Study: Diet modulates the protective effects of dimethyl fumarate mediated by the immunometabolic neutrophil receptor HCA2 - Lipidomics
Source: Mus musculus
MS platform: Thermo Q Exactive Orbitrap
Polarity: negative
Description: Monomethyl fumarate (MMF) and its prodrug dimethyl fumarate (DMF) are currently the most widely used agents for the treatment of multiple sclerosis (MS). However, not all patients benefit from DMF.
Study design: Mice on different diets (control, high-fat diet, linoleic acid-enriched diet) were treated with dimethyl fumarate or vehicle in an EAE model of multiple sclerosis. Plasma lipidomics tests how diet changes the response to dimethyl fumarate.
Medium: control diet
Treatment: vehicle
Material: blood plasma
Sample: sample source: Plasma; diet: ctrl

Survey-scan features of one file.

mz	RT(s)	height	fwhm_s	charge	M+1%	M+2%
550.294	129	1.0e5	12	1	34	-
654.303	129	8.8e4	14	1	40	-
301.217	129	5.9e4	14	-	-	-
483.312	131	1.4e5	11	1	33	-
711.986	131	4.5e4	34	-	-	-
885.313	131	4.3e4	8	-	-	-
630.342	131	4.1e4	8	-	-	-
309.174	133	3.3e5	11	1	16	-
315.254	133	3.2e5	12	1	26	-
501.301	133	1.1e5	12	-	-	-
326.187	133	9.2e4	22	-	-	-
643.290	134	1.5e5	13	1	32	-
498.263	134	1.0e5	12	-	-	-
606.341	134	5.2e4	10	-	-	-
311.168	137	6.9e5	14	1	18	5
630.302	137	1.2e5	12	-	-	-
277.217	137	7.3e4	14	-	-	-
698.290	137	6.5e4	12	-	-	-
614.374	137	6.0e4	10	-	-	-
333.205	137	5.5e4	8	-	-	-
556.269	137	4.4e4	8	-	-	-
311.222	138	4.6e5	11	1	16	-
452.278	138	3.3e5	11	-	-	-
687.276	138	2.0e5	11	-	-	-
474.262	138	1.4e5	13	-	-	-
295.227	138	1.4e5	14	-	-	-
580.287	138	8.3e4	8	-	-	-
755.264	138	7.1e4	9	-	-	-
421.226	138	6.3e4	7	-	-	-
353.200	141	3.0e5	10	1	26	-
432.221	141	9.0e4	7	-	-	-
532.268	141	5.6e4	9	-	-	-
455.316	143	5.2e5	12	-	-	-
748.306	143	3.4e5	9	-	-	-
339.200	143	1.0e5	16	-	-	-
979.313	143	9.0e4	6	-	-	-
429.300	144	5.3e5	11	1	33	-
602.301	144	2.5e5	9	1	38	-
606.302	144	2.4e5	9	-	-	-
912.331	144	1.7e5	6	-	-	-
1186.621	144	1.6e5	9	-	-	-
582.340	144	8.8e4	9	-	-	-
1105.646	147	6.8e5	9	1	67	-
656.357	147	5.8e5	17	-	-	-
319.227	147	5.2e5	12	-	-	-
1247.648	147	3.7e5	7	-	-	-
626.346	147	3.4e5	9	-	-	-
1173.634	147	2.1e5	9	-	-	-
397.226	147	1.9e5	9	-	-	-
1224.653	150	2.9e5	10	-	-	-
293.177	155	5.0e5	13	-	-	-
554.301	158	6.8e5	12	1	43	58
564.367	158	6.8e5	14	-	-	-
2170.313	158	6.4e5	10	-	-	-
564.389	158	6.0e5	12	-	-	-
325.183	158	5.5e5	18	-	-	-
1696.986	158	4.9e5	17	-	-	-
564.686	158	3.0e5	12	-	-	-
2191.308	160	7.2e5	9	-	-	-
1073.633	160	5.4e5	17	-	-	-
1077.615	160	4.5e5	7	-	-	-
666.059	160	4.5e5	12	1	67	-
505.258	160	3.6e5	12	-	-	-
1738.962	162	7.1e5	9	-	-	-
863.326	162	4.3e5	22	1	76	-
700.305	167	6.9e5	16	-	-	-
492.309	170	3.5e5	11	1	26	-
300.004	170	1.1e5	14	-	-	-
1127.649	172	3.8e5	9	-	-	-
658.334	172	3.1e5	12	-	-	-
362.237	172	1.5e5	9	-	-	-
1177.662	172	1.5e5	14	-	-	-
738.276	172	1.0e5	9	-	-	-
861.312	172	1.0e5	12	-	-	-
305.248	174	4.3e5	15	1	21	-
1239.622	174	4.0e5	21	-	-	-
1581.008	174	3.8e5	14	1	82	-
1154.669	174	3.4e5	9	-	-	-
1649.999	174	2.9e5	12	-	-	-
579.317	174	2.6e5	9	1	55	-
1221.647	174	2.4e5	17	-	-	-
1554.993	174	2.3e5	9	1	86	-
1622.980	174	2.1e5	9	-	-	-
1802.941	174	1.7e5	10	-	-	-
329.046	174	1.6e5	12	-	-	-
1215.661	174	1.3e5	10	-	-	-
1717.989	174	1.3e5	9	-	-	-
1135.694	174	1.3e5	12	-	-	-
634.371	174	1.3e5	9	-	-	-
361.163	174	1.2e5	17	-	-	-
622.333	174	1.1e5	12	-	-	-
291.083	174	9.5e4	12	-	-	-
1172.639	176	6.0e5	23	1	41	-
597.304	176	5.9e5	12	-	-	-
401.086	176	4.3e5	12	-	-	-
744.292	176	1.9e5	12	-	-	-
1307.610	176	1.8e5	10	-	-	-
337.205	176	1.5e5	7	-	-	-
327.232	176	1.1e5	12	-	-	-
907.313	176	9.2e4	12	-	-	-
676.305	179	5.6e5	14	1	41	-
344.005	179	1.0e5	17	-	-	-
502.293	182	4.9e5	11	-	-	-
339.199	182	4.3e5	23	-	-	-
1735.956	182	2.3e5	20	-	-	-
1093.620	182	1.7e5	20	-	-	-
1165.619	184	3.8e5	13	-	-	-
487.291	184	3.5e5	13	-	-	-
1334.659	184	3.5e5	20	1	76	-
839.327	184	2.4e5	33	1	70	-
1119.625	184	2.3e5	21	1	77	-
1829.988	184	2.2e5	14	1	136	-
1147.674	184	1.9e5	20	-	-	-
516.332	187	6.4e5	13	-	-	-
1079.687	187	6.2e5	16	1	81	-
2658.615	187	5.7e5	16	-	-	-
2162.291	187	5.5e5	13	1	111	-
1025.634	187	5.0e5	16	-	-	-
975.640	187	4.9e5	16	1	70	-
481.256	187	4.7e5	13	-	-	-
1520.966	187	3.7e5	13	-	-	-
1027.637	187	3.6e5	14	-	-	-
540.655	187	2.0e5	11	-	-	-
409.235	187	1.6e5	23	-	-	-
1443.945	190	4.3e5	10	-	-	-
2547.657	190	3.7e5	10	1	186	-
1052.653	190	3.1e5	16	-	-	-
532.298	190	2.6e5	13	-	-	-
1111.691	190	2.4e5	18	-	-	-
2120.324	192	6.6e5	21	1	102	-
980.670	192	4.7e5	16	-	-	-
1136.711	192	4.5e5	18	1	91	-
1692.981	192	4.2e5	16	1	72	-
2078.342	192	3.3e5	16	-	-	-
1632.035	192	3.3e5	21	-	-	-
1005.614	192	2.4e5	7	-	-	-
1361.675	192	1.9e5	7	-	-	-
641.378	195	4.6e5	13	1	35	-
1197.653	195	4.0e5	19	-	-	-
1718.999	195	2.5e5	11	-	-	-
617.416	195	2.5e5	8	-	-	-
1204.694	195	2.1e5	8	-	-	-
587.406	195	2.1e5	11	-	-	-
520.265	195	1.9e5	8	-	-	-
580.360	197	7.2e5	13	1	28	-
1616.083	197	6.6e5	11	-	-	-
1162.725	197	5.9e5	8	-	-	-
1223.667	197	5.8e5	11	1	57	-
556.317	197	3.6e5	13	1	55	-
1677.029	197	3.5e5	8	1	121	-
1230.714	197	2.7e5	8	-	-	-
1494.968	197	2.1e5	11	-	-	-
583.337	197	1.6e5	13	-	-	-
1386.689	197	1.5e5	8	-	-	-
1265.638	197	1.4e5	11	-	-	-
478.257	197	1.0e5	8	-	-	-
999.642	200	3.9e5	11	1	67	-
484.331	200	3.7e5	11	-	-	-
698.391	200	2.8e5	11	-	-	-
378.241	200	2.7e5	32	1	24	-
1291.656	200	1.8e5	11	1	54	-
1075.690	200	1.8e5	15	-	-	-
1074.673	200	1.7e5	11	-	-	-
709.364	200	1.6e5	11	-	-	-
865.344	200	1.6e5	8	-	-	-
1067.629	200	1.4e5	8	-	-	-
702.321	203	4.9e5	16	1	29	-
546.282	203	2.5e5	11	-	-	-
553.326	203	2.4e5	11	-	-	-
770.309	203	2.0e5	13	-	-	-
727.442	203	1.7e5	11	-	-	-
489.260	203	1.3e5	11	-	-	-
678.360	203	1.1e5	8	-	-	-
405.190	203	1.0e5	11	-	-	-
455.317	203	9.3e4	11	-	-	-
391.226	206	1.2e5	11	-	-	-
533.385	206	9.5e4	13	1	41	-
652.346	206	5.9e4	10	-	-	-
653.407	208	4.9e5	10	1	48	-
524.336	208	4.2e5	16	1	31	-
464.315	208	3.4e5	13	1	28	-
660.351	208	1.5e5	13	1	31	-
307.264	208	1.1e5	21	-	-	-
496.305	208	8.3e4	13	-	-	-
627.485	208	7.9e4	16	1	39	-
728.338	208	7.7e4	10	-	-	-
796.325	208	4.2e4	10	-	-	-
691.400	211	2.0e5	10	1	45	33
701.429	211	1.8e5	10	1	50	-
745.455	211	1.4e5	10	1	51	16
718.419	211	4.9e4	13	-	-	-
410.271	213	6.6e4	10	-	-	-
341.270	213	5.0e4	11	-	-	-
594.340	216	1.5e5	12	1	29	-
662.328	216	9.1e4	12	1	28	-
730.316	216	5.5e4	16	-	-	-
377.247	216	5.3e4	12	-	-	-
436.284	218	5.9e5	12	1	24	-
622.335	218	2.8e5	14	1	31	-
690.323	218	1.8e5	14	1	28	-
